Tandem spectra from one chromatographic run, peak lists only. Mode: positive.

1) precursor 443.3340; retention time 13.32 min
strong (>30%): 443.334
medium (5-30%): 301.690
weak (<5%): 93.098 119.931 121.885 212.257 299.988 334.320

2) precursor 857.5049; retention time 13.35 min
strong (>30%): 631.490
medium (5-30%): 82.911 194.084 220.975 220.988 233.177 301.699 319.224 393.261 562.020 583.340 759.190 857.503
weak (<5%): 104.007 312.033 573.722

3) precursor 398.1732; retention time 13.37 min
strong (>30%): 357.147
medium (5-30%): 220.995 301.694 357.171 398.174
weak (<5%): 64.093 81.970 124.071 220.969 283.262

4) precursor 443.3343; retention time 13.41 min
strong (>30%): 443.334
medium (5-30%): 301.698
weak (<5%): 130.867 247.048 258.976 292.204 374.414

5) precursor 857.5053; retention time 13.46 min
strong (>30%): 319.224 631.490
medium (5-30%): 84.994 265.797 301.688 364.148 393.262 429.512 484.962 495.242 619.275 792.617 857.509
weak (<5%): 59.914 61.961 93.886 144.122 148.066 180.846 187.223

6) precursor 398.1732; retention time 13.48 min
strong (>30%): 216.774 357.147
medium (5-30%): 301.698 398.174
weak (<5%): 51.962 59.995 79.928 81.901 97.096 116.983 117.090 124.090 177.959 301.680

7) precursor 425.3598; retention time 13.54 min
strong (>30%): 425.359
weak (<5%): 89.060 117.978 207.121 246.132 301.697

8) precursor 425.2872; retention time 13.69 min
strong (>30%): 425.287
medium (5-30%): 301.691
weak (<5%): 140.957 162.076 296.068 357.146

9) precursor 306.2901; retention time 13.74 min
strong (>30%): 306.290
medium (5-30%): 137.060
weak (<5%): 109.913 124.095 125.108 128.920 149.981 213.092 218.908 297.091 301.694

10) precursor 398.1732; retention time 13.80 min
strong (>30%): 357.147
medium (5-30%): 220.966 220.971 220.983 220.994 301.692 398.173
weak (<5%): 55.915 134.130 184.119 220.946 253.014 285.359 289.737 330.005

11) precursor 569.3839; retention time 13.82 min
strong (>30%): 569.384
medium (5-30%): 220.990 221.002
weak (<5%): 220.964 221.013 265.052 286.758 301.690 302.316 356.685 405.069

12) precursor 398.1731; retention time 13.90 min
strong (>30%): 357.147
medium (5-30%): 301.690 398.174
weak (<5%): 57.930 76.942 88.893 96.972 215.913 261.252

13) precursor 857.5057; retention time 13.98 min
strong (>30%): 631.490
medium (5-30%): 301.688 319.224 393.262 601.263 857.506
weak (<5%): 107.857 328.766 359.695 375.249 403.072 584.944 619.272 707.705

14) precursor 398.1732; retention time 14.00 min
strong (>30%): 357.147
medium (5-30%): 220.972 220.985 398.173
weak (<5%): 101.923 120.908 147.975 162.168 301.693 330.083

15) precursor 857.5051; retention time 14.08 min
strong (>30%): 631.490
medium (5-30%): 301.688 319.224 393.261 857.501
weak (<5%): 323.924 345.283 538.269 550.244 596.586 672.490 731.719

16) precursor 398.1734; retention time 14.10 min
strong (>30%): 218.267 357.147
medium (5-30%): 218.254 398.173
weak (<5%): 283.192 292.321 301.688 373.373 379.735

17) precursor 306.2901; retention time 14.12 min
strong (>30%): 306.290
medium (5-30%): 137.060 218.904
weak (<5%): 64.953 81.961 92.925 124.071 125.107 213.091 294.697 301.692

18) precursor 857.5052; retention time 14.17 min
strong (>30%): 319.225 631.491
medium (5-30%): 301.687 375.250 393.261 491.690
weak (<5%): 174.784 189.866 312.987 314.921 517.174 760.724 857.499

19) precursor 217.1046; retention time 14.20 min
strong (>30%): 217.105
medium (5-30%): 152.965 175.981
weak (<5%): 83.061 92.950 104.961 134.954

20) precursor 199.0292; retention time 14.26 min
strong (>30%): 106.992 125.003 158.003 176.013
medium (5-30%): 97.008 130.008 148.018 199.029
weak (<5%): 78.998 115.964 116.962 120.024 134.973 141.000 171.035

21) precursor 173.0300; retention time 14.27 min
strong (>30%): 122.019 150.014 173.030
medium (5-30%): 99.004 132.004 145.035 149.940
weak (<5%): 90.904 131.930 148.977 149.980

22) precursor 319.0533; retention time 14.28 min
strong (>30%): 231.995 250.006 255.011 278.027
medium (5-30%): 213.984 216.799 216.813 273.021 296.037
weak (<5%): 237.000 272.854 301.689

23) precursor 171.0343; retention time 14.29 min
strong (>30%): 97.008 120.024 130.008 148.018
medium (5-30%): 88.953 89.071 143.040 171.034
weak (<5%): 72.045 78.998 102.013 106.963 124.974 128.951 146.961 147.962 147.990

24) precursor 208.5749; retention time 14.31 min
strong (>30%): 57.071 165.046 174.051 188.062
medium (5-30%): 137.014 146.020 156.040 197.067
weak (<5%): 128.009 147.035 160.030 177.055 195.974

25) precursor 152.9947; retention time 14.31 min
strong (>30%): 89.002 112.018
medium (5-30%): 70.942 70.958 98.008 111.969 111.985 117.960 129.979 152.995
weak (<5%): 79.997 88.953 88.969 121.023 129.995 130.017 135.970 140.975

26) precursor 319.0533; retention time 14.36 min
strong (>30%): 231.995 250.005 255.011
medium (5-30%): 213.984 273.021 278.027 296.038
weak (<5%): 195.974 237.000

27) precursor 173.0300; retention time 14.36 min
strong (>30%): 122.019 150.014 173.030
medium (5-30%): 99.004 132.004 145.035 148.977 149.940 149.978
weak (<5%): 90.904 107.951 125.961 130.966 131.930 167.951

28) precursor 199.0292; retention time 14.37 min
strong (>30%): 106.992 125.003 158.003 176.013
medium (5-30%): 97.008 130.008 134.973 148.018 199.029
weak (<5%): 74.097 78.998 115.964 116.962 120.024 126.956 141.000 144.966 171.035

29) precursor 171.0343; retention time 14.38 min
strong (>30%): 97.008 120.024 130.008 148.018
medium (5-30%): 88.953 89.071 143.040 146.961 171.034
weak (<5%): 72.045 78.998 102.013 106.963 128.951 129.951 147.964

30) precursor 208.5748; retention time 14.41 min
strong (>30%): 57.071 165.046 174.051 188.062
medium (5-30%): 137.014 146.020 156.040 197.067
weak (<5%): 147.035 160.030 195.974

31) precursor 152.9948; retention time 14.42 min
strong (>30%): 89.002 111.969 112.018
medium (5-30%): 70.942 70.959 88.953 88.969 98.008 111.985 117.960 129.979 129.995 135.970 152.995
weak (<5%): 79.997 106.963 106.979 111.044 113.964 121.023 125.060 130.017 140.975

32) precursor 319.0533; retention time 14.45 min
strong (>30%): 231.995 250.006 255.011
medium (5-30%): 213.984 273.022 278.027
weak (<5%): 195.975 221.126 221.140 237.000 296.039

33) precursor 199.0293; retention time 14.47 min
strong (>30%): 106.992 125.003 158.003 176.013
medium (5-30%): 97.008 130.008 134.973 148.018 199.029
weak (<5%): 74.097 78.998 115.964 116.962 126.956 127.959 133.950 141.000 144.966 145.969 156.966 157.969

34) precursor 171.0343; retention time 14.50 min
strong (>30%): 97.008 120.024 130.008 148.018
medium (5-30%): 88.953 89.071 128.951 146.961 171.034
weak (<5%): 72.045 78.998 102.013 106.963 129.950 129.955 143.040 147.965

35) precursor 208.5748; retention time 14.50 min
strong (>30%): 57.071 165.046 174.051
medium (5-30%): 137.014 146.020 156.040 188.062
weak (<5%): 197.067

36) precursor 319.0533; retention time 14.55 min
strong (>30%): 231.995 250.006 255.011
medium (5-30%): 213.984 273.021 278.027
weak (<5%): 237.001 296.037

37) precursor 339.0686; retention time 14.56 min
strong (>30%): 84.960 288.057 316.052
medium (5-30%): 102.971 220.927 220.941 220.952 220.961 220.971 268.813 298.042 301.693 306.068 315.886 334.062 339.069
weak (<5%): 61.052 125.987 154.084 201.972 238.958 270.047 298.172 311.220

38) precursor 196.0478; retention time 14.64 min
strong (>30%): 113.964 131.974
medium (5-30%): 57.071 72.938 90.948 149.961 154.990 172.977
weak (<5%): 118.943 119.951 125.964 126.972 131.951 138.066 139.069 140.951 143.975 154.967 167.972 190.988

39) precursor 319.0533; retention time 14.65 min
strong (>30%): 231.995 250.006 255.011
medium (5-30%): 213.985 220.840 273.021 278.027
weak (<5%): 237.001 268.016 272.854 296.071

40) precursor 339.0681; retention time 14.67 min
strong (>30%): 84.960 316.053
medium (5-30%): 102.971 120.981 288.057 298.041 301.695 306.068 315.886 334.062 339.069
weak (<5%): 174.804 180.890 198.979 270.048 279.122

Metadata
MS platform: Q-Exactive HF
Preparation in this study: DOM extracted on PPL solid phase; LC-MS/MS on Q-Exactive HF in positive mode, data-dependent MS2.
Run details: run type: pooled QC; method: Q-Exactive HF, positive mode, MS2
Data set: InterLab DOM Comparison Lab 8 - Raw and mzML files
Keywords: InterLab DOM Samples
